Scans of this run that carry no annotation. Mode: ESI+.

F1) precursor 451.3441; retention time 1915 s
-----
(195.1160,7.7)
(279.2609,4.9)
(283.2783,10.3)
(293.3447,5.3)
(311.2982,5.7)
(319.3261,7.8)
(363.3154,9.3)
(369.3954,7.1)
(377.3775,4.7)
(391.3698,13.3)
(393.4531,9.4)
(405.3779,10.6)
(406.3980,16.3)
(409.4453,9.8)
(410.4016,14.9)
(415.4560,14.1)
(433.4329,100.0)
(434.4419,10.0)
-----

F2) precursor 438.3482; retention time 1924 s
-----
(378.3031,2.2)
(392.3856,18.8)
(393.3454,100.0)
(420.3578,15.5)
(421.4284,11.1)
-----

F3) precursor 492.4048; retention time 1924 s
-----
(161.1622,15.9)
(224.9782,100.0)
(255.0121,15.9)
(255.2186,14.5)
(256.9172,18.3)
(259.9183,16.7)
(300.2946,16.8)
(342.2123,19.1)
(368.7936,17.0)
(407.2218,28.2)
(425.8938,15.6)
(426.1547,20.7)
(440.1190,20.1)
(490.2256,79.5)
-----

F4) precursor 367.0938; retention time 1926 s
-----
(97.1005,66.1)
(104.0229,38.6)
(109.1004,60.8)
(123.1173,74.2)
(137.1336,62.9)
(167.1044,43.8)
(186.2265,33.3)
(202.8708,36.9)
(221.0729,48.6)
(225.2728,45.1)
(244.2977,35.6)
(251.1180,37.0)
(282.2781,44.7)
(303.3412,38.6)
(335.8092,35.3)
(349.3475,100.0)
-----

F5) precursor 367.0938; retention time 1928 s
-----
(111.0605,4.2)
(123.0691,7.7)
(167.1859,3.9)
(177.1425,5.0)
(193.1870,4.8)
(205.1689,4.1)
(226.1622,3.5)
(235.2515,3.7)
(240.2998,6.2)
(253.2271,3.8)
(293.2311,3.9)
(307.3559,15.0)
(309.0443,100.0)
(325.3809,3.5)
(339.3080,4.8)
(340.1087,39.5)
(349.3363,73.6)
(350.3562,5.4)
-----

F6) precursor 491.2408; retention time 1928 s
-----
(100.1121,2.1)
(184.8891,4.9)
(207.9768,2.8)
(208.9849,3.8)
(223.9785,6.0)
(224.9790,100.0)
(487.2081,10.6)
(489.2239,28.3)
(491.2405,51.2)
-----

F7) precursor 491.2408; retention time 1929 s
-----
(185.1654,5.8)
(207.0882,16.3)
(273.1618,5.7)
(329.3994,16.7)
(371.3493,11.5)
(393.3390,5.7)
(406.3867,5.6)
(430.8904,10.5)
(433.4055,10.8)
(435.2697,15.1)
(446.5277,12.3)
(455.4127,7.6)
(456.3632,5.6)
(472.5229,13.5)
(473.4847,100.0)
(474.4004,30.1)
(482.9897,18.3)
(489.3843,13.5)
-----

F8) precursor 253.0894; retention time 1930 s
-----
(82.9879,9.7)
(123.0672,4.8)
(135.0729,6.3)
(138.0841,8.8)
(165.1977,4.4)
(167.0820,8.2)
(169.0972,7.4)
(175.0256,7.1)
(177.0568,3.6)
(189.1307,9.0)
(192.8797,17.3)
(194.0969,6.6)
(194.9927,69.3)
(207.1632,8.5)
(211.0124,25.9)
(217.1861,5.7)
(226.2666,4.7)
(235.2277,100.0)
-----

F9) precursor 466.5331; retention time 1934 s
-----
(181.0793,7.7)
(182.0390,4.7)
(183.0494,16.0)
(193.1986,3.8)
(329.3007,11.2)
(330.3347,6.5)
(391.4228,4.4)
(393.4181,8.9)
(406.4077,18.9)
(407.2927,48.0)
(408.2853,17.1)
(409.3690,6.1)
(420.7829,6.1)
(421.3866,12.1)
(430.5249,10.4)
(448.5147,100.0)
(449.4064,42.1)
(450.4334,3.9)
-----

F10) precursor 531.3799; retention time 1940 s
-----
(140.1048,4.2)
(164.9215,4.9)
(209.1290,12.4)
(213.0298,2.8)
(218.1288,3.9)
(292.2023,100.0)
(293.2058,24.8)
(307.1092,12.8)
(363.1675,23.3)
(404.2764,3.5)
(419.1985,31.0)
(446.3746,3.3)
(447.3507,4.4)
(456.3593,8.1)
(457.3614,6.5)
(512.4210,21.8)
(513.4256,17.6)
(516.4028,8.5)
-----

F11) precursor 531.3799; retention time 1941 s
-----
(140.0986,3.1)
(292.3133,12.6)
(293.2445,3.3)
(391.4255,2.9)
(414.4293,7.7)
(419.3938,13.0)
(447.5469,4.9)
(456.4878,4.2)
(471.4858,6.1)
(472.4513,3.4)
(473.3700,4.9)
(475.3527,100.0)
(486.5086,2.6)
(512.6552,11.6)
(513.5836,19.9)
(514.4941,8.5)
(516.4970,5.1)
(522.7654,2.3)
-----

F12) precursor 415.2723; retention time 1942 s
-----
(171.0053,7.6)
(172.0091,2.6)
(189.0161,14.0)
(190.0194,8.8)
(196.9632,1.6)
(287.7709,1.7)
(301.1411,30.1)
(302.1447,71.3)
(303.1466,13.7)
(330.2467,7.0)
(415.2726,100.0)
-----

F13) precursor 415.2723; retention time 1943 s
-----
(137.1668,8.7)
(229.2221,21.9)
(283.1519,9.8)
(301.1241,48.8)
(302.1216,96.8)
(303.2163,23.6)
(312.1812,9.5)
(327.3106,17.2)
(330.2236,91.5)
(331.1581,23.2)
(341.1734,9.1)
(356.2676,8.8)
(357.2330,9.1)
(370.4590,8.4)
(383.2906,8.4)
(396.4287,13.8)
(397.3795,100.0)
(398.2448,34.2)
-----

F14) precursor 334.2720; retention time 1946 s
-----
(81.0109,9.4)
(136.0685,12.2)
(176.0264,11.6)
(194.1988,7.3)
(203.1818,21.9)
(215.1549,7.1)
(217.0854,7.2)
(221.8799,8.1)
(244.9842,7.5)
(274.3201,10.8)
(288.2894,17.0)
(290.2212,12.0)
(292.2609,14.3)
(293.1046,7.5)
(307.1978,7.7)
(316.3552,100.0)
(317.3779,15.5)
(325.7639,10.9)
-----

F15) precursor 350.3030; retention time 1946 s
-----
(122.1645,2.0)
(189.1163,2.1)
(249.7606,2.5)
(320.2922,100.0)
(350.3068,83.4)
-----

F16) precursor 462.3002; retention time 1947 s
-----
(120.9819,9.0)
(137.0009,36.2)
(138.9927,13.6)
(162.0089,95.2)
(163.0042,29.6)
(178.0275,100.0)
(179.0354,61.9)
-----

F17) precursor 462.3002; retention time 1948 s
-----
(120.9234,3.7)
(136.9664,15.9)
(160.8680,2.1)
(161.9271,33.5)
(162.8989,3.6)
(177.9303,100.0)
(178.8895,19.1)
(329.3090,3.0)
(381.1958,2.2)
(404.3055,4.1)
(405.2958,8.4)
(416.4864,2.4)
(417.2828,2.1)
(427.3852,2.5)
(444.4579,9.7)
(445.2309,33.6)
(453.7812,2.5)
-----

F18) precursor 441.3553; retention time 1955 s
-----
(269.1847,11.4)
(311.2162,13.0)
(315.2748,12.6)
(329.1056,5.8)
(339.2631,10.8)
(355.3499,8.3)
(367.3351,12.3)
(381.2141,55.9)
(382.3346,21.8)
(383.2822,16.8)
(385.3227,100.0)
(395.4629,30.0)
(396.4400,8.1)
(397.3537,9.6)
(400.4505,7.8)
(413.4457,6.6)
(423.4590,47.5)
(424.4270,29.8)
-----

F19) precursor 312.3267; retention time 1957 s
-----
(83.0248,18.9)
(118.1475,55.6)
(154.1374,23.2)
(185.1078,20.0)
(187.1300,14.2)
(194.0657,14.6)
(195.1871,14.4)
(213.1929,38.3)
(228.2261,23.6)
(234.2117,32.1)
(241.1505,26.7)
(251.1624,21.1)
(255.1772,45.3)
(256.2665,22.2)
(257.1869,90.3)
(267.2473,100.0)
(295.3260,72.8)
(304.2496,13.0)
-----

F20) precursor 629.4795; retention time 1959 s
-----
(345.1570,22.0)
(355.2837,41.3)
(356.4229,46.7)
(453.4838,38.0)
(454.5085,62.2)
(482.5347,19.4)
(487.3884,18.4)
(518.6006,26.5)
(535.0617,28.3)
(542.6370,16.7)
(545.2717,20.4)
(553.5080,37.6)
(571.6613,58.8)
(573.6138,21.6)
(594.2760,49.4)
(611.5343,100.0)
(612.4634,47.0)
(613.4326,23.0)
-----

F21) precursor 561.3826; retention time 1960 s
-----
(270.3212,11.6)
(324.8740,9.8)
(398.4240,10.1)
(424.0974,8.9)
(467.1893,7.1)
(476.3179,9.6)
(485.5510,11.1)
(487.5522,7.0)
(498.4306,8.8)
(503.5256,45.9)
(515.4152,16.5)
(516.5450,29.0)
(518.5203,7.3)
(525.4707,12.6)
(526.4948,10.3)
(533.5717,8.7)
(543.4827,100.0)
(544.5534,34.6)
-----

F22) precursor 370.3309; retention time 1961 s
-----
(95.0853,46.1)
(97.1009,60.8)
(99.0802,8.9)
(106.0862,8.3)
(109.1011,45.2)
(111.1169,38.0)
(113.0959,12.9)
(123.1170,28.1)
(125.1325,8.9)
(127.1116,13.2)
(137.1321,11.3)
(141.1280,8.6)
(305.3200,9.6)
(328.3193,9.3)
(334.3102,28.9)
(340.3572,26.9)
(352.3207,32.3)
(370.3353,100.0)
-----

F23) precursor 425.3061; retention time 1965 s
-----
(139.0368,3.0)
(219.2033,3.7)
(245.1823,3.0)
(255.2968,3.5)
(291.2228,3.2)
(301.3287,5.1)
(313.1964,11.4)
(322.3542,3.6)
(323.2495,6.3)
(341.2912,41.0)
(351.2832,4.3)
(365.3256,7.2)
(368.2130,4.5)
(369.2741,100.0)
(370.1414,5.1)
(389.3558,3.2)
(407.4061,28.8)
(408.3358,19.8)
-----

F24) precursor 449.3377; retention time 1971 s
-----
(141.1823,4.7)
(165.0326,6.7)
(229.1246,4.2)
(271.1761,4.1)
(320.2686,5.8)
(329.3027,4.8)
(338.8777,5.0)
(364.2963,4.9)
(375.4347,5.8)
(389.3257,33.0)
(390.3605,5.9)
(391.2995,17.7)
(393.4160,7.2)
(401.4212,4.8)
(404.4593,7.0)
(431.3789,100.0)
(432.0415,9.1)
(444.0407,4.0)
-----

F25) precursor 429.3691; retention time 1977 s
-----
(297.2862,9.5)
(311.3610,21.7)
(313.2117,9.4)
(318.9648,70.5)
(320.0495,9.3)
(340.0635,8.4)
(341.1017,98.5)
(342.0366,13.1)
(359.0540,13.9)
(369.1199,8.9)
(370.0978,11.1)
(371.0479,21.8)
(373.2969,9.6)
(394.3969,12.5)
(401.9230,13.3)
(411.3416,100.0)
(412.4376,24.4)
(421.4027,8.9)
-----

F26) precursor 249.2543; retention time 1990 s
-----
(118.0460,17.6)
(132.0237,100.0)
(161.1304,2.3)
(165.0852,2.4)
(176.1720,4.7)
(231.2083,10.4)
-----

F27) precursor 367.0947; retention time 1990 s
-----
(94.1282,43.0)
(97.1012,58.7)
(98.9344,42.5)
(109.1010,100.0)
(111.1166,95.0)
(123.1170,91.9)
(128.9532,87.7)
(132.9482,42.2)
(208.0741,45.5)
(264.2031,44.2)
(266.1791,48.6)
(270.0971,46.4)
-----

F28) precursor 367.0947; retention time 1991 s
-----
(97.1133,4.7)
(123.0939,10.5)
(163.8689,4.8)
(170.1281,3.9)
(225.2215,3.7)
(282.3330,6.6)
(283.2539,6.6)
(291.2209,4.1)
(293.3524,4.1)
(307.3170,13.8)
(309.1897,57.2)
(311.3299,5.9)
(321.3854,4.9)
(337.3855,6.9)
(339.2986,8.4)
(340.1674,20.3)
(349.3235,100.0)
(350.3328,8.6)
-----

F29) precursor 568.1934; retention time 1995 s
-----
(371.0385,31.9)
(449.4138,9.0)
(483.2480,19.2)
(487.4774,9.0)
(505.2826,12.9)
(507.5687,17.6)
(508.3417,12.1)
(510.5159,13.3)
(511.4297,13.7)
(517.1837,9.5)
(519.1630,100.0)
(522.4019,11.6)
(532.3606,14.1)
(538.5777,17.7)
(549.4178,38.0)
(550.5768,37.8)
(551.5580,63.0)
(557.2019,10.6)
-----

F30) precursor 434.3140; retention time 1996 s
-----
(149.0327,17.3)
(296.1508,14.0)
(309.0674,13.0)
(319.1023,21.9)
(320.9261,22.0)
(322.8959,47.7)
(324.0909,41.2)
(325.0015,30.6)
(348.7477,20.2)
(372.1573,13.7)
(374.1532,23.7)
(374.9741,12.5)
(376.3224,51.9)
(389.3679,38.3)
(399.3300,14.0)
(407.3872,11.8)
(416.3679,100.0)
(425.3991,14.9)
-----

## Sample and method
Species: Homo sapiens
Acquired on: LTQ Orbitrap Velos
Sample: time: 36 h; method: lipidomics LC-MS/MS, positive mode, HSS T3, LTQ Orbitrap Velos; treatment: icMERS-CoV infection; material: primary lung fibroblasts
Data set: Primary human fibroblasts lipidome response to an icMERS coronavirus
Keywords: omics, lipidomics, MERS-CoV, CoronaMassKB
